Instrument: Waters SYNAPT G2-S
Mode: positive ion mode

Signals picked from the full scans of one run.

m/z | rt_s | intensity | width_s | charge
830.496 | 181 | 9.7e2 | 46 | -
833.704 | 181 | 8.5e2 | 29 | -
429.239 | 181 | 7.5e2 | 58 | -
631.112 | 185 | 9.9e2 | 101 | 1
754.530 | 185 | 9.1e2 | 21 | -
233.078 | 190 | 1.5e3 | 175 | -
550.384 | 190 | 1.3e3 | 33 | -
782.144 | 190 | 1.3e3 | 63 | -
131.086 | 190 | 6.0e2 | 58 | -
504.342 | 194 | 1.7e3 | 50 | 1
538.382 | 194 | 1.3e3 | 29 | -
578.202 | 194 | 9.9e2 | 33 | -
837.597 | 194 | 9.2e2 | 26 | -
185.133 | 194 | 8.2e2 | 33 | -
227.182 | 194 | 8.0e2 | 45 | -
814.614 | 194 | 7.7e2 | 75 | -
664.455 | 194 | 6.4e2 | 107 | -
234.148 | 194 | 5.6e2 | 38 | -
548.274 | 198 | 1.6e3 | 34 | -
192.138 | 198 | 1.2e3 | 45 | -
799.526 | 198 | 1.1e3 | 26 | -
237.196 | 198 | 7.2e2 | 107 | -
199.148 | 198 | 7.2e2 | 120 | -
323.195 | 198 | 7.1e2 | 17 | -
212.237 | 198 | 6.6e2 | 50 | -
551.501 | 198 | 6.2e2 | 75 | -
484.280 | 202 | 1.7e3 | 41 | -
508.337 | 202 | 1.5e3 | 29 | -
497.304 | 202 | 1.3e3 | 42 | -
149.024 | 202 | 1.3e3 | 193 | -
207.116 | 202 | 1.2e3 | 38 | -
497.275 | 202 | 1.1e3 | 63 | -
508.281 | 202 | 9.5e2 | 53 | -
157.101 | 202 | 8.7e2 | 45 | -
496.373 | 202 | 8.0e2 | 38 | -
552.237 | 202 | 7.5e2 | 29 | -
752.232 | 202 | 7.4e2 | 145 | -
476.309 | 202 | 6.6e2 | 33 | -
213.163 | 202 | 6.4e2 | 24 | -
688.196 | 207 | 1.7e3 | 119 | -
209.169 | 207 | 1.6e3 | 36 | -
532.277 | 207 | 1.5e3 | 42 | -
459.247 | 207 | 1.3e3 | 29 | -
475.221 | 207 | 1.2e3 | 34 | -
516.247 | 207 | 1.0e3 | 41 | -
151.061 | 207 | 9.4e2 | 25 | -
530.304 | 207 | 8.2e2 | 58 | -
614.177 | 207 | 7.4e2 | 45 | -
223.147 | 207 | 7.2e2 | 83 | -
440.334 | 207 | 5.9e2 | 33 | -
464.270 | 211 | 1.7e3 | 38 | -
531.307 | 211 | 1.2e3 | 29 | -
478.262 | 211 | 1.1e3 | 24 | -
442.350 | 211 | 1.1e3 | 33 | -
594.204 | 211 | 9.8e2 | 24 | -
227.180 | 211 | 9.1e2 | 120 | -
125.071 | 211 | 7.3e2 | 128 | -
110.097 | 214 | 1.7e3 | 16 | -
502.322 | 214 | 1.3e3 | 33 | -
159.117 | 214 | 7.8e2 | 95 | -
414.320 | 214 | 7.7e2 | 29 | -
115.055 | 214 | 5.5e2 | 38 | -
145.101 | 214 | 5.4e2 | 74 | -
155.085 | 214 | 5.1e2 | 36 | -
462.297 | 219 | 1.8e3 | 37 | -
342.307 | 219 | 1.4e3 | 25 | -
464.262 | 219 | 1.1e3 | 91 | -
133.064 | 219 | 9.9e2 | 247 | -
840.566 | 219 | 9.2e2 | 87 | -
727.223 | 219 | 9.1e2 | 82 | -
221.085 | 219 | 7.7e2 | 119 | -
460.250 | 219 | 6.5e2 | 75 | -
468.306 | 223 | 1.6e3 | 33 | -
257.113 | 223 | 1.1e3 | 22 | -
655.562 | 223 | 9.2e2 | 62 | -
767.544 | 223 | 9.0e2 | 29 | -
340.292 | 223 | 8.7e2 | 38 | -
791.530 | 223 | 7.2e2 | 21 | -
343.992 | 223 | 7.0e2 | 144 | -
837.758 | 223 | 5.7e2 | 21 | -
647.498 | 223 | 5.6e2 | 29 | -
751.229 | 228 | 1.6e3 | 157 | -
504.307 | 228 | 1.3e3 | 29 | -
326.965 | 228 | 9.6e2 | 115 | -
227.143 | 228 | 7.0e2 | 46 | -
832.508 | 228 | 6.9e2 | 45 | -
566.317 | 228 | 6.2e2 | 37 | -
809.597 | 231 | 1.3e3 | 34 | -
813.621 | 231 | 1.3e3 | 25 | -
613.515 | 231 | 1.0e3 | 33 | -
780.556 | 231 | 1.0e3 | 66 | -
785.511 | 231 | 1.0e3 | 46 | -
514.278 | 231 | 7.8e2 | 25 | -
530.202 | 231 | 6.1e2 | 20 | -
823.750 | 231 | 4.3e2 | 37 | -
220.133 | 236 | 1.3e3 | 37 | -
222.020 | 236 | 1.0e3 | 20 | -
803.253 | 236 | 8.8e2 | 66 | -
846.465 | 236 | 7.5e2 | 66 | -
606.550 | 236 | 5.9e2 | 71 | -
845.528 | 236 | 5.9e2 | 37 | -
579.526 | 236 | 5.0e2 | 70 | -
740.523 | 240 | 1.6e3 | 49 | -
839.558 | 240 | 1.5e3 | 34 | -
520.272 | 240 | 9.7e2 | 20 | -
343.044 | 240 | 7.2e2 | 20 | -
219.187 | 240 | 6.6e2 | 143 | -
830.499 | 240 | 6.5e2 | 34 | -
199.181 | 240 | 5.3e2 | 128 | -
791.538 | 240 | 5.1e2 | 20 | -
476.274 | 243 | 1.5e3 | 29 | -
305.014 | 243 | 1.5e3 | 25 | -
283.033 | 243 | 1.4e3 | 17 | -
113.035 | 243 | 1.4e3 | 20 | -
320.987 | 243 | 1.2e3 | 24 | -
314.278 | 243 | 1.2e3 | 46 | -
112.051 | 243 | 1.2e3 | 24 | -
518.261 | 243 | 1.1e3 | 53 | -
788.535 | 243 | 1.1e3 | 58 | -
726.227 | 243 | 1.1e3 | 100 | -
309.217 | 243 | 1.1e3 | 80 | -
288.217 | 243 | 9.0e2 | 82 | -
112.896 | 243 | 8.7e2 | 20 | -
849.784 | 243 | 7.1e2 | 73 | -
347.183 | 243 | 5.2e2 | 49 | -
174.148 | 248 | 1.4e3 | 29 | -
789.622 | 248 | 1.2e3 | 58 | -
240.268 | 248 | 1.1e3 | 101 | -
149.045 | 248 | 7.7e2 | 49 | -
191.056 | 248 | 7.6e2 | 176 | -
327.076 | 248 | 7.2e2 | 34 | -
319.242 | 252 | 1.8e3 | 53 | 1
790.564 | 252 | 9.7e2 | 29 | -
207.032 | 252 | 9.3e2 | 70 | -
573.483 | 252 | 8.5e2 | 70 | -
459.473 | 252 | 7.7e2 | 42 | -
814.629 | 252 | 6.8e2 | 44 | -
185.132 | 252 | 5.9e2 | 57 | -
552.276 | 252 | 5.9e2 | 36 | -
756.542 | 252 | 4.9e2 | 49 | -
765.508 | 252 | 4.3e2 | 29 | -
725.226 | 256 | 1.8e3 | 75 | -
361.365 | 256 | 1.7e3 | 239 | -
751.234 | 256 | 1.6e3 | 37 | -
722.511 | 256 | 1.2e3 | 53 | -
429.240 | 256 | 1.2e3 | 46 | -
486.502 | 256 | 1.1e3 | 247 | -
835.597 | 256 | 1.1e3 | 49 | -
560.260 | 256 | 9.2e2 | 54 | -
413.264 | 256 | 9.0e2 | 20 | -
482.286 | 256 | 8.1e2 | 29 | -
348.325 | 256 | 7.3e2 | 135 | -
213.163 | 256 | 7.0e2 | 86 | -
227.143 | 260 | 1.0e3 | 29 | -
788.544 | 260 | 9.4e2 | 73 | 1
708.126 | 260 | 7.8e2 | 58 | -
839.546 | 260 | 7.5e2 | 34 | -
157.102 | 260 | 7.2e2 | 61 | -
181.134 | 265 | 1.3e3 | 46 | -
149.108 | 265 | 1.2e3 | 37 | -
815.554 | 265 | 9.2e2 | 74 | -
137.108 | 265 | 7.7e2 | 78 | -
211.147 | 265 | 7.6e2 | 58 | -
212.958 | 268 | 1.7e3 | 29 | -
790.550 | 268 | 1.7e3 | 90 | 1
235.014 | 268 | 1.6e3 | 29 | -
551.630 | 268 | 8.2e2 | 108 | -
802.689 | 268 | 8.1e2 | 24 | -
137.290 | 268 | 8.1e2 | 20 | -
577.231 | 268 | 6.5e2 | 37 | -
234.939 | 268 | 6.1e2 | 15 | -
728.225 | 268 | 5.3e2 | 29 | -
343.293 | 268 | 4.8e2 | 32 | -
196.983 | 272 | 1.3e3 | 20 | -
534.322 | 272 | 1.1e3 | 20 | -
268.263 | 272 | 9.0e2 | 164 | -
219.035 | 272 | 7.3e2 | 20 | -
717.519 | 272 | 5.9e2 | 78 | -
604.530 | 277 | 1.1e3 | 103 | -
139.123 | 277 | 8.1e2 | 49 | -
181.009 | 277 | 7.7e2 | 29 | -
369.383 | 277 | 7.5e2 | 118 | -
810.531 | 277 | 7.5e2 | 29 | -
763.592 | 277 | 5.8e2 | 46 | -
137.311 | 277 | 5.3e2 | 25 | -
802.236 | 280 | 1.9e3 | 17 | 1
173.070 | 280 | 1.2e3 | 17 | -
538.284 | 280 | 8.6e2 | 37 | -
137.305 | 280 | 8.2e2 | 29 | -
137.332 | 280 | 7.8e2 | 32 | -
137.080 | 280 | 7.1e2 | 41 | -
785.645 | 280 | 6.9e2 | 42 | -
550.627 | 285 | 1.7e3 | 237 | -
371.064 | 285 | 1.1e3 | 132 | -
243.944 | 285 | 1.0e3 | 20 | -
180.033 | 285 | 8.9e2 | 20 | -
604.540 | 285 | 8.7e2 | 49 | -
342.228 | 285 | 8.6e2 | 86 | -
727.231 | 285 | 8.5e2 | 29 | -
849.757 | 285 | 7.8e2 | 49 | -
495.295 | 285 | 7.1e2 | 37 | -
327.077 | 285 | 6.1e2 | 111 | -
585.286 | 285 | 6.0e2 | 49 | -
745.554 | 285 | 5.4e2 | 29 | -
149.060 | 285 | 5.3e2 | 89 | -
237.231 | 285 | 4.2e2 | 29 | -
177.000 | 285 | 4.1e2 | 29 | -
353.247 | 285 | 3.9e2 | 32 | -
126.066 | 289 | 1.3e3 | 20 | -
326.378 | 289 | 1.2e3 | 141 | -
788.659 | 289 | 1.2e3 | 37 | -
310.201 | 289 | 1.1e3 | 271 | -
152.107 | 289 | 7.8e2 | 86 | -
171.091 | 289 | 7.7e2 | 25 | -
332.242 | 289 | 7.4e2 | 49 | -
710.201 | 289 | 7.0e2 | 22 | -
228.102 | 289 | 6.3e2 | 74 | -
239.149 | 289 | 5.8e2 | 41 | -
504.106 | 289 | 3.3e2 | 37 | -
608.237 | 289 | 3.3e2 | 32 | -
659.266 | 294 | 8.9e2 | 37 | -
306.306 | 294 | 8.1e2 | 114 | -
193.134 | 294 | 7.1e2 | 81 | -
152.057 | 294 | 6.5e2 | 20 | -
549.485 | 294 | 4.8e2 | 34 | -
764.213 | 294 | 4.5e2 | 70 | -
284.026 | 294 | 3.2e2 | 37 | -
327.201 | 297 | 8.2e2 | 57 | -
210.156 | 297 | 6.6e2 | 29 | -
283.049 | 297 | 6.5e2 | 41 | -
538.166 | 297 | 6.4e2 | 69 | -
283.175 | 297 | 5.9e2 | 61 | -
336.051 | 297 | 5.5e2 | 15 | -
338.050 | 301 | 1.6e3 | 15 | -
340.047 | 301 | 1.5e3 | 15 | -
261.189 | 301 | 1.4e3 | 45 | -
154.072 | 301 | 1.1e3 | 15 | -
391.286 | 301 | 9.4e2 | 34 | -
429.088 | 301 | 9.1e2 | 66 | -
721.494 | 301 | 8.4e2 | 57 | -
150.092 | 301 | 8.1e2 | 24 | -
614.180 | 301 | 7.6e2 | 94 | -
201.112 | 301 | 7.2e2 | 29 | -
170.082 | 301 | 7.2e2 | 24 | -
342.017 | 301 | 6.3e2 | 74 | -
578.528 | 301 | 6.1e2 | 29 | -
442.059 | 301 | 6.1e2 | 15 | -
476.308 | 301 | 5.9e2 | 29 | -
297.217 | 301 | 5.8e2 | 62 | -
415.255 | 301 | 4.3e2 | 20 | -
240.269 | 306 | 1.5e3 | 102 | -
605.549 | 306 | 8.1e2 | 77 | -
652.540 | 306 | 7.6e2 | 44 | -
689.197 | 306 | 6.0e2 | 115 | -
209.012 | 306 | 3.4e2 | 29 | -
341.017 | 309 | 1.5e3 | 74 | -
212.139 | 309 | 1.2e3 | 50 | -
596.302 | 309 | 1.1e3 | 57 | -
596.296 | 314 | 1.1e3 | 94 | -
202.918 | 314 | 9.0e2 | 17 | -
801.674 | 314 | 8.7e2 | 49 | -
766.529 | 314 | 8.1e2 | 33 | -
290.142 | 314 | 7.5e2 | 20 | -
416.036 | 314 | 7.2e2 | 127 | -
194.118 | 314 | 6.9e2 | 136 | -
328.209 | 314 | 6.7e2 | 62 | -
135.092 | 314 | 6.4e2 | 54 | -
177.112 | 314 | 5.6e2 | 143 | -
187.144 | 314 | 5.1e2 | 32 | -
294.102 | 314 | 5.0e2 | 25 | -
268.978 | 314 | 3.3e2 | 42 | -
458.470 | 317 | 1.7e3 | 255 | -
175.002 | 317 | 1.6e3 | 37 | -
197.007 | 317 | 1.6e3 | 29 | -
320.117 | 317 | 1.4e3 | 24 | -
125.108 | 317 | 1.2e3 | 32 | -
763.216 | 317 | 1.1e3 | 106 | -
203.016 | 317 | 7.0e2 | 29 | -
167.118 | 317 | 7.0e2 | 69 | -
114.894 | 317 | 6.7e2 | 65 | -
431.087 | 317 | 4.1e2 | 37 | -
400.984 | 317 | 3.6e2 | 29 | -
181.170 | 322 | 1.8e3 | 210 | -
779.148 | 322 | 1.8e3 | 25 | 1
705.130 | 322 | 1.7e3 | 40 | 1
273.167 | 322 | 1.4e3 | 89 | -
212.237 | 322 | 9.9e2 | 94 | -
812.529 | 322 | 7.6e2 | 29 | -
214.253 | 322 | 7.5e2 | 181 | -
124.087 | 322 | 6.2e2 | 143 | -
708.126 | 322 | 5.1e2 | 33 | -
324.986 | 322 | 4.3e2 | 32 | -
178.122 | 322 | 3.7e2 | 40 | -
218.989 | 326 | 1.5e3 | 33 | -
565.317 | 326 | 1.1e3 | 37 | -
374.253 | 326 | 1.1e3 | 37 | -
321.131 | 326 | 1.1e3 | 77 | -
261.131 | 326 | 1.0e3 | 114 | -
722.514 | 326 | 9.7e2 | 66 | -
331.209 | 326 | 7.1e2 | 138 | -
789.672 | 326 | 5.6e2 | 54 | -
101.060 | 326 | 5.3e2 | 20 | -
115.076 | 326 | 4.9e2 | 24 | -
121.040 | 326 | 4.8e2 | 65 | -
804.241 | 326 | 3.7e2 | 74 | -
663.449 | 329 | 1.7e3 | 29 | 1
514.533 | 329 | 1.7e3 | 114 | -
112.896 | 329 | 1.4e3 | 61 | -
258.279 | 329 | 1.4e3 | 227 | -
233.078 | 329 | 1.4e3 | 77 | -
688.203 | 329 | 1.4e3 | 40 | -
124.025 | 329 | 1.3e3 | 89 | -
365.156 | 329 | 1.2e3 | 86 | -
788.609 | 329 | 1.1e3 | 54 | -
178.090 | 329 | 1.0e3 | 15 | -
150.078 | 329 | 8.6e2 | 20 | -
811.606 | 329 | 8.3e2 | 61 | -
237.162 | 329 | 7.2e2 | 97 | -
727.227 | 329 | 6.6e2 | 49 | -
237.196 | 329 | 5.8e2 | 111 | -
487.505 | 329 | 5.7e2 | 126 | -
371.228 | 329 | 5.6e2 | 40 | -
318.217 | 329 | 5.4e2 | 33 | -
237.233 | 329 | 4.0e2 | 45 | -
240.122 | 329 | 3.4e2 | 44 | -
296.296 | 329 | 3.1e2 | 33 | -
198.124 | 334 | 1.6e3 | 20 | -
751.229 | 334 | 1.4e3 | 65 | 1
306.103 | 334 | 9.6e2 | 29 | -
225.161 | 334 | 7.6e2 | 77 | -
707.124 | 334 | 7.6e2 | 50 | -
269.186 | 334 | 6.9e2 | 45 | -
285.334 | 334 | 6.4e2 | 128 | -
551.630 | 334 | 6.2e2 | 77 | -
120.081 | 334 | 5.6e2 | 24 | -
459.474 | 334 | 5.0e2 | 159 | -
477.299 | 334 | 4.6e2 | 36 | -
208.133 | 334 | 3.7e2 | 40 | -
151.097 | 334 | 3.6e2 | 45 | -
253.143 | 334 | 3.2e2 | 50 | -
207.113 | 338 | 1.1e3 | 32 | -
124.076 | 338 | 7.1e2 | 21 | -
726.225 | 338 | 6.9e2 | 69 | -
209.201 | 338 | 6.6e2 | 157 | -
210.185 | 338 | 4.6e2 | 44 | -
710.202 | 338 | 4.5e2 | 61 | -
106.051 | 338 | 3.6e2 | 37 | -
254.138 | 338 | 3.5e2 | 25 | -
823.754 | 338 | 3.1e2 | 37 | -
292.197 | 338 | 3.1e2 | 45 | -
210.149 | 342 | 1.3e3 | 21 | -
308.185 | 342 | 1.2e3 | 94 | -
323.196 | 342 | 1.0e3 | 74 | -
409.182 | 342 | 9.0e2 | 70 | -
304.212 | 342 | 7.2e2 | 37 | -
368.424 | 342 | 6.8e2 | 196 | -
195.123 | 342 | 5.2e2 | 66 | -
163.076 | 342 | 4.3e2 | 32 | -
372.237 | 342 | 4.1e2 | 21 | -
231.251 | 342 | 4.1e2 | 50 | -
457.273 | 342 | 3.8e2 | 57 | -
277.104 | 346 | 1.2e3 | 72 | -
226.144 | 346 | 8.9e2 | 109 | -
346.311 | 346 | 8.7e2 | 33 | -
196.097 | 346 | 8.5e2 | 20 | -
677.244 | 346 | 8.2e2 | 61 | -
786.584 | 346 | 7.9e2 | 29 | -
582.304 | 346 | 7.0e2 | 37 | -
725.234 | 346 | 7.0e2 | 24 | -
764.528 | 346 | 6.4e2 | 29 | -
176.128 | 346 | 5.3e2 | 72 | -
431.276 | 346 | 5.1e2 | 57 | -
280.190 | 346 | 5.0e2 | 61 | -
796.523 | 346 | 4.8e2 | 17 | -
179.119 | 346 | 4.6e2 | 57 | -
280.097 | 346 | 4.5e2 | 62 | -
145.101 | 346 | 4.4e2 | 45 | -
413.267 | 346 | 3.8e2 | 62 | -
761.591 | 351 | 1.4e3 | 57 | -
778.552 | 351 | 8.5e2 | 15 | -
165.103 | 351 | 7.0e2 | 33 | -
335.234 | 351 | 6.3e2 | 37 | -
837.225 | 351 | 5.9e2 | 37 | -
613.172 | 351 | 5.8e2 | 20 | -
439.194 | 351 | 5.1e2 | 157 | -
263.137 | 351 | 5.0e2 | 36 | -
319.175 | 351 | 4.3e2 | 15 | -
170.137 | 351 | 3.0e2 | 40 | -
426.320 | 354 | 1.1e3 | 24 | -
663.455 | 354 | 1.0e3 | 73 | -
447.248 | 354 | 7.2e2 | 32 | -
160.902 | 354 | 6.7e2 | 29 | -
155.118 | 354 | 5.9e2 | 29 | -
242.283 | 354 | 5.9e2 | 143 | -
567.318 | 354 | 3.6e2 | 20 | -
182.191 | 358 | 1.4e3 | 82 | -
229.154 | 358 | 1.2e3 | 57 | -
266.139 | 358 | 1.0e3 | 25 | -
206.118 | 358 | 9.9e2 | 62 | -
314.278 | 358 | 8.9e2 | 42 | -
